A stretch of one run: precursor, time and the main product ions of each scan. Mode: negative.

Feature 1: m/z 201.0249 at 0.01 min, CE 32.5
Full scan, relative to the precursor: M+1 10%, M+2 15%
59.012, 100 / 99.925, 5 / 157.034, 8 / 158.892, 8 / 201.025, 15

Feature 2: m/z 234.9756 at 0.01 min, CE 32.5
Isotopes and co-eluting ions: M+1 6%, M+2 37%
59.012, 100 / 148.938, 3 / 207.952, 3

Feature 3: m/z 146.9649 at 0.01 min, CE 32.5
61.987, 100

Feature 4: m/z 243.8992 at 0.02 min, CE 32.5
61.987, 100 / 82.060, 4 / 115.864, 3 / 115.919, 4 / 123.941, 4 / 151.912, 3 / 197.906, 31 / 243.899, 15

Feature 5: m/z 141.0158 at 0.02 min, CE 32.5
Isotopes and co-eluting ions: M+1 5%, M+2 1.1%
59.012, 100

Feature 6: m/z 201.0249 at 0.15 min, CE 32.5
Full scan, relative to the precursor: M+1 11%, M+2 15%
59.012, 100 / 99.924, 5 / 157.034, 10 / 158.892, 6 / 201.025, 15

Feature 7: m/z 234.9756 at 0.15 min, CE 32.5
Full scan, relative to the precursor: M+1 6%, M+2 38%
59.012, 100 / 148.937, 3 / 207.952, 5

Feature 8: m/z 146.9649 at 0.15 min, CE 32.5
61.987, 100

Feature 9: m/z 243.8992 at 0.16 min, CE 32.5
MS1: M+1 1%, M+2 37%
61.987, 100 / 197.906, 22 / 243.899, 15

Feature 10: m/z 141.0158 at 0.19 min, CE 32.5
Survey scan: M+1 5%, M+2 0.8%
59.012, 100

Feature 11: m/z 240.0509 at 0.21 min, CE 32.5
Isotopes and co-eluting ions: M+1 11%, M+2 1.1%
110.023, 100 / 128.034, 10

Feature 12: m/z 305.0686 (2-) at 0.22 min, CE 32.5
59.012, 59 / 74.023, 38 / 128.034, 100 / 141.016, 74 / 143.045, 98 / 158.959, 37 / 160.006, 41 / 237.091, 38 / 253.047, 48 / 272.089, 53

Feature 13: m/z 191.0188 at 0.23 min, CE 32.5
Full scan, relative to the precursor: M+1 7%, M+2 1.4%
57.033, 5 / 85.028, 28 / 87.007, 42 / 111.007, 100 / 129.018, 6 / 191.019, 13

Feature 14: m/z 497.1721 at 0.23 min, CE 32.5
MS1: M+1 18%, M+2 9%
237.091, 100 / 497.172, 5

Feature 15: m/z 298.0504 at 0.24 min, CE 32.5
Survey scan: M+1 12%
79.956, 4 / 238.094, 100 / 240.090, 15 / 298.050, 11

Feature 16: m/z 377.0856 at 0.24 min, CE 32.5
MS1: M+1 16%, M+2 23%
59.012, 4 / 89.023, 5 / 92.926, 23 / 94.924, 21 / 101.023, 5 / 116.971, 5 / 179.055, 4 / 221.066, 6 / 237.091, 100 / 295.050, 37

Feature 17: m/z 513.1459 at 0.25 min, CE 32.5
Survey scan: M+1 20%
92.927, 38 / 94.924, 41 / 96.920, 7 / 116.971, 7 / 150.886, 4 / 208.845, 5 / 237.091, 100 / 297.048, 5

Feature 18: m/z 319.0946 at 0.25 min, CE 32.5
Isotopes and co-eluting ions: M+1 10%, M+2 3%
79.956, 3 / 94.924, 11 / 96.921, 4 / 237.091, 100

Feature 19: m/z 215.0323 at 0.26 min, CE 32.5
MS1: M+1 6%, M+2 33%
59.012, 71 / 89.023, 100 / 94.924, 48 / 116.971, 68 / 215.032, 74

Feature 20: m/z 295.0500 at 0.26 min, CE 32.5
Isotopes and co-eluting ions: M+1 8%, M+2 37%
237.091, 100 / 295.050, 10

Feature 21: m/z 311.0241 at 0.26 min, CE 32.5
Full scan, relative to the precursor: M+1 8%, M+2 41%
92.927, 7 / 94.924, 18 / 96.921, 3 / 237.091, 100

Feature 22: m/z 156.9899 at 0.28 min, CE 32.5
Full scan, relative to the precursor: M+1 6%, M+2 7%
59.012, 100 / 96.968, 4

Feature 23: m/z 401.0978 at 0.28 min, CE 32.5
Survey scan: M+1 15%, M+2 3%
237.091, 100 / 319.095, 5

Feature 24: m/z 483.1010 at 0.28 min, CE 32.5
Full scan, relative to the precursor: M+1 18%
237.091, 100 / 319.093, 7

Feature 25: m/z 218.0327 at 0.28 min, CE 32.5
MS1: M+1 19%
57.031, 10 / 71.012, 10 / 88.039, 100 / 146.081, 53

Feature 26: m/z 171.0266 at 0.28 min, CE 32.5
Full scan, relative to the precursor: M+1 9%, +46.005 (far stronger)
78.958, 24 / 89.023, 100 / 96.968, 13

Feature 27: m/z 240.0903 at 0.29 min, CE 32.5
59.012, 89 / 60.016, 38 / 81.952, 17 / 90.026, 7 / 92.101, 8 / 110.023, 61 / 141.016, 6 / 142.019, 18 / 224.027, 7 / 240.090, 100

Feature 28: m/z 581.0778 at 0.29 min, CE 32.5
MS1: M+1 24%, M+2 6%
59.012, 4 / 92.101, 3 / 92.927, 3 / 94.924, 4 / 141.016, 10 / 237.091, 100 / 237.115, 4 / 319.095, 22

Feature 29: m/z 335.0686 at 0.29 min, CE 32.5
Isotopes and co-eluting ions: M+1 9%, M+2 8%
79.956, 4 / 237.091, 100

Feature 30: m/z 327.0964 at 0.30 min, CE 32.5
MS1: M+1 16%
74.023, 27 / 78.958, 9 / 87.008, 7 / 92.927, 9 / 94.924, 18 / 98.023, 10 / 116.034, 18 / 203.081, 44 / 245.093, 100 / 267.075, 38

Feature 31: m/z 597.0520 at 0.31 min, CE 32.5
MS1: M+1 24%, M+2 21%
59.012, 6 / 92.099, 9 / 92.104, 6 / 94.924, 6 / 141.016, 11 / 237.091, 100 / 242.247, 4 / 319.094, 22 / 547.433, 4 / 552.214, 4

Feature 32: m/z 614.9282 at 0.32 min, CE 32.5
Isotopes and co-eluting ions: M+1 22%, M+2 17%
59.012, 35 / 75.094, 8 / 92.926, 9 / 116.971, 18 / 141.016, 100 / 209.992, 8 / 237.091, 32

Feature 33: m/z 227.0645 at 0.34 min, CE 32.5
59.012, 4 / 78.958, 4 / 92.101, 5 / 92.927, 6 / 94.923, 4 / 109.040, 6 / 127.050, 22 / 128.034, 9 / 145.061, 95 / 145.097, 100

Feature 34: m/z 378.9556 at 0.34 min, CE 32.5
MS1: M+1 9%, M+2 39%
59.012, 10 / 92.926, 4 / 116.971, 100 / 141.016, 9 / 237.091, 6

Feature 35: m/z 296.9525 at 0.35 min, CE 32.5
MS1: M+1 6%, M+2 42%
59.012, 19 / 70.082, 3 / 78.958, 7 / 92.926, 13 / 94.924, 4 / 116.971, 100 / 141.016, 5 / 237.091, 72 / 239.087, 6 / 261.840, 4

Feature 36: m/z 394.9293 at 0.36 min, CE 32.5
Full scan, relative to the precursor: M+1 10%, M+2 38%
59.012, 10 / 59.941, 5 / 92.927, 7 / 116.971, 100 / 132.945, 7 / 141.016, 14 / 190.215, 5 / 237.092, 5 / 362.894, 5 / 392.276, 5

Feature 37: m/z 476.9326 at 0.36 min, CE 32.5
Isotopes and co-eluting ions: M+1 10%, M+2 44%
59.012, 11 / 78.897, 8 / 92.927, 8 / 116.971, 100 / 141.016, 11 / 189.211, 8 / 237.091, 31 / 296.346, 8 / 365.449, 8 / 456.218, 7

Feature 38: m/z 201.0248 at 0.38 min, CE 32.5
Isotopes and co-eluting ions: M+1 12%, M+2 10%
59.012, 100 / 78.957, 27 / 118.968, 17 / 157.034, 8 / 158.893, 4 / 201.024, 13

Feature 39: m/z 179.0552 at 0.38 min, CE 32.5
59.012, 12 / 71.012, 7 / 78.958, 30 / 89.023, 4 / 96.968, 100

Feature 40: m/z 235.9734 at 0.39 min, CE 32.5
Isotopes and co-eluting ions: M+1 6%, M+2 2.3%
59.012, 100 / 70.035, 4 / 154.011, 6 / 154.061, 6 / 191.984, 7 / 208.949, 5 / 226.038, 4 / 235.973, 4

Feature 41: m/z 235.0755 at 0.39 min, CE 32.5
51.908, 4 / 59.012, 100 / 79.956, 10 / 92.926, 23 / 94.924, 15 / 124.137, 5 / 190.041, 28 / 205.064, 28 / 215.098, 5 / 235.075, 82

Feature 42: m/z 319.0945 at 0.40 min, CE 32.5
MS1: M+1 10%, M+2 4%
237.091, 100

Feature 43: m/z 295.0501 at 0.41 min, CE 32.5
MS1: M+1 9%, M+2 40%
237.091, 100 / 295.050, 10

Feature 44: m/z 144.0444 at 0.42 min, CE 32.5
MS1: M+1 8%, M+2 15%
61.987, 8 / 80.019, 1 / 85.028, 1 / 86.072, 1 / 101.920, 1 / 144.044, 100

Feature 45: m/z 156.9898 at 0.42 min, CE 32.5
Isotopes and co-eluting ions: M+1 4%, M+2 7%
59.012, 100 / 96.968, 3

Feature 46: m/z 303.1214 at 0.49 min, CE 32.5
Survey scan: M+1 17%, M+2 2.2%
59.012, 15 / 78.958, 58 / 82.876, 15 / 129.962, 18 / 166.974, 41 / 175.908, 18 / 184.983, 24 / 214.890, 17 / 221.118, 87 / 243.100, 100

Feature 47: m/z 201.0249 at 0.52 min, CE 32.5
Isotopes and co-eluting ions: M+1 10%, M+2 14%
59.012, 100 / 157.035, 7 / 201.025, 14

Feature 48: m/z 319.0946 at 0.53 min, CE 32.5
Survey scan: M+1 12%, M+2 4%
79.956, 5 / 92.102, 5 / 237.091, 100

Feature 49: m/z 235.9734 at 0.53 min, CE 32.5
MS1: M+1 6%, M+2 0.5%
59.012, 100 / 191.983, 7 / 208.950, 6

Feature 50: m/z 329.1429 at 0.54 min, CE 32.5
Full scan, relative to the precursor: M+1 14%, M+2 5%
79.956, 42 / 219.218, 6 / 283.337, 9 / 299.133, 13 / 329.143, 100

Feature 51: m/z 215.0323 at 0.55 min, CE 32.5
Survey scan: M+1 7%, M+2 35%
68.078, 32 / 78.928, 33 / 86.899, 31 / 98.999, 33 / 116.971, 37 / 147.047, 100 / 182.859, 100

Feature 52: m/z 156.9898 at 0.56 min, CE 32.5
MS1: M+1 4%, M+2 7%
59.012, 100

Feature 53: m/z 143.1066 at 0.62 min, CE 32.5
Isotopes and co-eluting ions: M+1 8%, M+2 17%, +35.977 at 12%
59.012, 15 / 61.017, 11 / 71.049, 3 / 83.049, 3 / 85.003, 34 / 97.065, 3 / 99.080, 7 / 115.919, 10 / 125.059, 4 / 143.107, 100

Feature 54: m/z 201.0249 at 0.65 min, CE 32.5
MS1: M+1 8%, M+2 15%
59.012, 100 / 157.035, 7 / 201.025, 18

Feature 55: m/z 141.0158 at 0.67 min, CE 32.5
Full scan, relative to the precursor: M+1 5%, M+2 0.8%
59.012, 100

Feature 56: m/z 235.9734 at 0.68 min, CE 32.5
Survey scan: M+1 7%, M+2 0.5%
59.012, 100 / 191.983, 7 / 208.949, 5

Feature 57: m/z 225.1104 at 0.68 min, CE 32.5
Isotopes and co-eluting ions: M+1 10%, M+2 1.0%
59.012, 19 / 143.107, 100

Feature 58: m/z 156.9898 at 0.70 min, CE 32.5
59.012, 100 / 113.096, 3

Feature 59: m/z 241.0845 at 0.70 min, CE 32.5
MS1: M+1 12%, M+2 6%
59.012, 17 / 143.107, 100

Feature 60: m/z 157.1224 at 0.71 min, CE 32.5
59.012, 100 / 157.122, 39

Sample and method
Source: Homo sapiens
MS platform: Thermo Q Exactive Orbitrap
This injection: material: cultured CD34+-derived reticulocytes; extract: MeOH:MeCN:H2O (5:3:2); method: lipidomics, negative mode
Title: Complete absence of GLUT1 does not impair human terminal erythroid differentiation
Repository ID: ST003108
